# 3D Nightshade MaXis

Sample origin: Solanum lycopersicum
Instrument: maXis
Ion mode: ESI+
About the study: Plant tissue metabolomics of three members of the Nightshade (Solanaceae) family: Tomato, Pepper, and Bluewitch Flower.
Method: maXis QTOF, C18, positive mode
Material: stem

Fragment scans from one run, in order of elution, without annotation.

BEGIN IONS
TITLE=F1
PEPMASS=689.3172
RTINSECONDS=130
689.3159 999
112.1097 82
672.2859 79
671.3026 72
661.3129 52
END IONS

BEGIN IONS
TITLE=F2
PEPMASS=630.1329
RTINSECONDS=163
331.0974 999
303.0473 734
325.0295 410
304.0495 345
377.0153 291
334.0595 285
201.0034 278
395.0227 215
219.0140 211
359.0027 210
END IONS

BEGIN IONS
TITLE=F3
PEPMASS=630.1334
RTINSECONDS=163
303.0475 999
331.0988 763
377.0146 329
201.0043 280
325.0298 251
334.0594 236
304.0491 233
324.0238 215
182.9926 211
219.0137 154
END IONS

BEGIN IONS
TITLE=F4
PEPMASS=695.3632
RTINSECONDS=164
695.3628 999
222.1101 938
293.1830 344
693.3447 191
223.1127 168
531.3121 123
294.1849 73
457.2320 67
692.3367 61
165.0544 44
END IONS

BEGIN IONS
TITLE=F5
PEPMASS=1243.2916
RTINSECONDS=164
633.1414 999
634.1436 381
331.0983 199
303.0487 176
635.1490 104
629.0519 81
649.1030 45
304.0474 43
630.0480 43
487.0782 33
END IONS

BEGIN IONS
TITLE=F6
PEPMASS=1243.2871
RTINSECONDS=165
633.1401 999
634.1440 270
303.0467 228
331.0967 158
635.1449 79
629.0458 60
649.1053 50
325.0289 45
630.0479 32
304.0491 31
END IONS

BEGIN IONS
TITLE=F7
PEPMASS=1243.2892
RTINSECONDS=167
633.1400 999
634.1431 317
303.0470 260
331.0973 235
635.1475 64
629.0510 55
201.0038 40
332.0992 38
649.1022 36
334.0678 33
END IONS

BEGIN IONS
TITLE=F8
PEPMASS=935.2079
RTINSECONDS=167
303.0473 999
649.1048 220
304.0509 214
201.0059 194
377.0128 171
631.0948 168
419.0227 155
129.0509 145
219.0144 140
340.9935 129
END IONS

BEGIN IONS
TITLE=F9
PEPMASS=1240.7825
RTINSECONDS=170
633.1398 999
634.1418 279
303.0467 260
331.0977 180
649.1036 93
304.0534 66
650.1075 62
635.1451 58
632.0911 53
324.0196 48
END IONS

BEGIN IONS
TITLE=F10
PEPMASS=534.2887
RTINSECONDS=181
527.7618 999
528.2637 465
457.2032 144
528.7635 120
414.3336 118
457.7054 46
145.0477 42
112.0743 42
161.1297 37
415.3365 34
END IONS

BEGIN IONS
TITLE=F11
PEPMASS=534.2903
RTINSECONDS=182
527.7617 999
457.2039 568
528.2631 486
457.7049 202
528.7648 149
414.3325 126
161.1296 92
432.3443 66
458.2061 62
255.2083 59
END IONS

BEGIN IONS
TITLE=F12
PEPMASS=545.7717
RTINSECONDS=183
457.2037 999
527.7613 524
457.7049 445
528.2625 364
543.1817 167
161.1306 156
255.2081 153
536.7674 145
414.3339 139
458.2067 138
END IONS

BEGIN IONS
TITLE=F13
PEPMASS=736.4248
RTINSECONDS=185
736.4237 999
162.1256 11
193.0494 11
END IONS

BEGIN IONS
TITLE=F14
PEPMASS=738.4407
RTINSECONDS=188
738.4407 999
736.4240 76
255.2086 12
145.0484 12
222.1097 10
END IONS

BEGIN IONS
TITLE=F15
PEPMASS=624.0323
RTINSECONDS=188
622.0290 999
540.0043 126
477.9875 58
393.9679 41
558.0133 38
475.9914 35
455.9844 29
331.9514 26
624.0327 24
415.9708 24
END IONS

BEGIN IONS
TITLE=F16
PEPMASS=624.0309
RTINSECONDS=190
622.0281 999
540.0046 141
477.9878 59
558.0132 39
393.9692 34
413.9733 34
475.9916 33
455.9863 33
331.9521 31
624.0319 30
END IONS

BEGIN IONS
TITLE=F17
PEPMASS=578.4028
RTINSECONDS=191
578.4034 999
255.2097 191
576.3892 181
560.3918 71
435.2714 50
253.1935 49
161.1293 47
256.2114 40
114.0901 36
126.1250 27
END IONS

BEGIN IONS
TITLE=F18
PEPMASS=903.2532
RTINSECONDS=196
287.0529 999
177.0521 555
288.0564 209
167.0316 143
291.0820 135
97.0265 84
145.0279 83
245.0780 78
178.0555 67
189.0874 60
END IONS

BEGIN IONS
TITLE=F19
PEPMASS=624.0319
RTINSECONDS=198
622.0282 999
540.0032 148
477.9872 58
558.0137 48
475.9915 46
393.9678 40
455.9845 38
624.0294 24
351.9590 22
541.0082 21
END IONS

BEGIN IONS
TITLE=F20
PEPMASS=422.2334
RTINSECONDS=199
412.3199 999
341.2051 993
124.0376 936
414.3335 903
340.1982 586
268.0786 527
341.7068 513
340.7004 473
413.3215 365
415.3375 353
END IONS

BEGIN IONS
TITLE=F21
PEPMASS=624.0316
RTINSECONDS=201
622.0281 999
540.0040 137
477.9879 49
558.0134 46
475.9916 45
455.9857 33
393.9682 31
624.0325 31
541.0097 23
413.9747 21
END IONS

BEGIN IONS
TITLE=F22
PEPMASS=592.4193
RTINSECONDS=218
592.4189 999
574.4073 166
255.2084 134
575.4100 57
590.4078 42
END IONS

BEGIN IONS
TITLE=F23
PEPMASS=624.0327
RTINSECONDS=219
622.0287 999
540.0048 111
477.9873 52
455.9856 38
558.0146 36
624.0326 31
475.9920 30
393.9683 27
351.9578 24
413.9769 22
END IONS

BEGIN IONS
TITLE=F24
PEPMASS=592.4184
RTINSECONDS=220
592.4187 999
574.4079 148
255.2063 141
161.1284 77
575.4063 41
435.2680 37
END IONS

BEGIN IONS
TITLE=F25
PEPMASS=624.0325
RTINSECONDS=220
622.0287 999
540.0042 138
477.9865 47
558.0137 43
455.9842 35
475.9914 32
393.9682 32
413.9750 28
624.0293 26
415.9713 23
END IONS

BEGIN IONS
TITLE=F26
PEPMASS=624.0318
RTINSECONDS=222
622.0283 999
540.0037 141
477.9874 64
475.9917 48
558.0129 42
455.9857 30
413.9753 29
393.9687 27
351.9571 24
415.9715 23
END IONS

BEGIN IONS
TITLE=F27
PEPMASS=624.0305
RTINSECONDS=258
622.0287 999
540.0038 140
477.9879 50
558.0156 50
475.9933 42
393.9690 42
624.0344 30
455.9871 29
413.9743 29
415.9716 28
END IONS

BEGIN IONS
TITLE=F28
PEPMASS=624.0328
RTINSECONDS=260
622.0283 999
540.0041 144
477.9879 56
558.0156 54
393.9686 36
455.9851 33
624.0318 29
475.9922 28
541.0076 21
415.9711 21
END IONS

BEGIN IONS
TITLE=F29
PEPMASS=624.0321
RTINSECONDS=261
622.0286 999
540.0051 156
477.9896 55
558.0145 51
393.9674 42
455.9874 41
413.9757 31
624.0331 31
331.9518 28
475.9923 27
END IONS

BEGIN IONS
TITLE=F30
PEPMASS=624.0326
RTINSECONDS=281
622.0291 999
540.0045 152
477.9879 54
558.0142 50
475.9918 50
393.9683 35
413.9752 27
455.9874 27
415.9707 26
541.0062 24
END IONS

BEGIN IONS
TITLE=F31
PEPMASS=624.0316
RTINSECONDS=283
622.0287 999
540.0043 141
558.0142 76
477.9867 67
475.9944 40
393.9690 40
455.9844 35
624.0316 28
415.9702 27
413.9744 24
END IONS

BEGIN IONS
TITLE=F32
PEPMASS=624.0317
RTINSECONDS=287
622.0287 999
540.0042 127
477.9883 58
558.0163 45
393.9691 39
475.9934 31
455.9850 27
331.9532 22
415.9703 22
413.9745 22
END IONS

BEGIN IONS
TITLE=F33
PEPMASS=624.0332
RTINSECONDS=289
622.0294 999
540.0046 120
477.9864 66
558.0140 49
393.9689 32
413.9756 30
475.9932 29
415.9702 28
455.9850 27
331.9518 24
END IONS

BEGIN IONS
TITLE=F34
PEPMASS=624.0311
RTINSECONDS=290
622.0292 999
540.0057 155
477.9883 60
558.0150 59
393.9684 43
413.9745 36
475.9914 30
624.0292 29
415.9698 28
455.9845 27
END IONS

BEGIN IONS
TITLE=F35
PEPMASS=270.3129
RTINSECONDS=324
270.3133 999
158.1875 164
156.1740 35
END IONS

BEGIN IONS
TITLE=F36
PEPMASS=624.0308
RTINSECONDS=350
622.0282 999
540.0046 134
477.9875 67
475.9895 49
558.0162 42
393.9706 34
624.0311 33
413.9756 31
415.9730 30
455.9857 24
END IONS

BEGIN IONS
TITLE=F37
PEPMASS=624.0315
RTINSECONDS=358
622.0286 999
540.0051 146
477.9875 56
558.0178 46
393.9680 33
475.9927 32
455.9854 31
624.0318 26
331.9519 20
413.9729 20
END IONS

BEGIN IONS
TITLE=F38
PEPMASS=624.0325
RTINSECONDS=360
622.0291 999
540.0059 134
477.9872 56
558.0157 40
475.9909 39
624.0303 37
455.9860 29
413.9766 29
393.9717 26
289.9414 25
END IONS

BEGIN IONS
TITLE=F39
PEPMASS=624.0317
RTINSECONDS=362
622.0291 999
540.0052 140
558.0135 51
477.9865 42
455.9872 41
475.9922 35
393.9673 33
415.9730 30
331.9528 30
624.0358 24
END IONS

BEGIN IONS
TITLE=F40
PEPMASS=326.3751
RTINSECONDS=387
326.3763 999
186.2187 208
END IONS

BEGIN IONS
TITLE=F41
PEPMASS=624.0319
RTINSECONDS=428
622.0289 999
540.0042 142
475.9920 53
477.9896 47
455.9866 44
558.0143 41
415.9710 37
393.9696 30
624.0325 29
331.9526 24
END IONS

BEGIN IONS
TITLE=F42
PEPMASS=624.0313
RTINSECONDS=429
622.0287 999
540.0057 126
477.9886 73
558.0146 50
475.9909 46
393.9694 36
455.9844 35
413.9754 25
624.0356 24
415.9690 23
END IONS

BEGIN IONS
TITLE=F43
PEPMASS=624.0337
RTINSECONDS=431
622.0291 999
540.0029 127
477.9859 73
558.0147 56
455.9862 46
475.9901 41
393.9679 39
415.9716 29
413.9741 27
624.0310 22
END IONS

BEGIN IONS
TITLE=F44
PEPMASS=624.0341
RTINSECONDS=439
622.0287 999
540.0039 141
477.9887 44
475.9911 41
558.0154 39
393.9695 35
415.9698 32
455.9847 25
413.9766 21
351.9576 20
END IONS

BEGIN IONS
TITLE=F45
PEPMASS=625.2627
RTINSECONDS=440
622.0297 999
623.0322 430
540.0070 167
477.9884 104
541.0058 90
558.0163 70
475.9911 65
455.9869 52
393.9714 52
457.9809 46
END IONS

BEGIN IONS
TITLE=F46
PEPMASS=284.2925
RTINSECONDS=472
284.2926 999
282.2206 101
END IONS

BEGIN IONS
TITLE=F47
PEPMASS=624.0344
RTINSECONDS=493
622.0285 999
540.0042 147
477.9889 89
558.0149 65
393.9691 52
475.9914 39
413.9720 37
455.9850 37
269.9335 33
331.9515 32
END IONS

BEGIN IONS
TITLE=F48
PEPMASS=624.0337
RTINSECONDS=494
622.0280 999
540.0042 129
477.9873 71
558.0143 51
393.9682 40
455.9832 32
475.9904 30
624.0289 27
413.9767 25
331.9504 24
END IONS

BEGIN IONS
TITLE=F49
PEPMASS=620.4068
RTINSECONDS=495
540.0034 999
477.9870 337
558.0154 316
455.9823 247
475.9912 246
415.9693 217
393.9675 207
413.9768 115
620.4030 114
351.9550 110
END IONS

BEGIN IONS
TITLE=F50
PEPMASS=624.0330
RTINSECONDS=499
622.0289 999
540.0053 136
477.9859 59
558.0142 56
393.9674 39
475.9921 33
455.9858 28
624.0311 24
413.9757 19
331.9506 18
END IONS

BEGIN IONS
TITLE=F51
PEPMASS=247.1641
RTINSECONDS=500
124.0856 999
148.0846 334
165.1113 223
125.0882 118
107.0587 101
206.1376 60
245.0965 49
END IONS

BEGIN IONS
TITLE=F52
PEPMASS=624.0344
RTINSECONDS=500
622.0282 999
540.0042 129
477.9875 62
558.0146 52
455.9855 38
393.9686 33
475.9937 33
624.0323 29
413.9749 23
289.9386 22
END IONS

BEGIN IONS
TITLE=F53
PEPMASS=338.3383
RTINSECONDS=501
256.2614 999
338.3387 602
257.2658 207
296.1494 52
END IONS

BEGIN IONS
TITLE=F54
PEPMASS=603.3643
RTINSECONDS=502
547.2681 999
491.3686 207
492.3744 95
459.2149 86
489.3551 70
493.3843 70
461.2330 59
487.2430 57
460.2254 57
579.2919 53
END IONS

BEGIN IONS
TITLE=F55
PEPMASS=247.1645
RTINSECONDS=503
124.0858 999
148.0858 255
165.1128 131
189.1105 107
125.0882 101
107.0577 64
206.1380 55
166.1104 45
149.0884 42
190.1144 40
END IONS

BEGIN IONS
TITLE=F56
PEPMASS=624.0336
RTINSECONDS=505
622.0287 999
540.0043 131
477.9872 59
558.0154 44
475.9919 35
415.9692 31
393.9684 30
289.9388 29
455.9850 29
413.9747 28
END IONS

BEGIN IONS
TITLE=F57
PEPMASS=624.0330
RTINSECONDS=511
622.0287 999
540.0038 166
477.9867 45
558.0137 45
455.9880 33
415.9701 33
393.9676 28
624.0327 27
541.0044 23
475.9906 23
END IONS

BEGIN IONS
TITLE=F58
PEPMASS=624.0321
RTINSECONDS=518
622.0292 999
540.0053 143
477.9875 63
558.0117 52
475.9919 51
393.9702 40
413.9753 36
624.0318 29
455.9846 22
541.0070 22
END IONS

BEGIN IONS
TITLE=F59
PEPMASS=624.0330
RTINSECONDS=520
622.0293 999
540.0049 131
558.0139 50
477.9886 49
455.9868 43
624.0390 33
393.9682 30
415.9692 28
475.9930 27
331.9521 27
END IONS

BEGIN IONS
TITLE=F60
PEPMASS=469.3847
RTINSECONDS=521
469.3841 999
END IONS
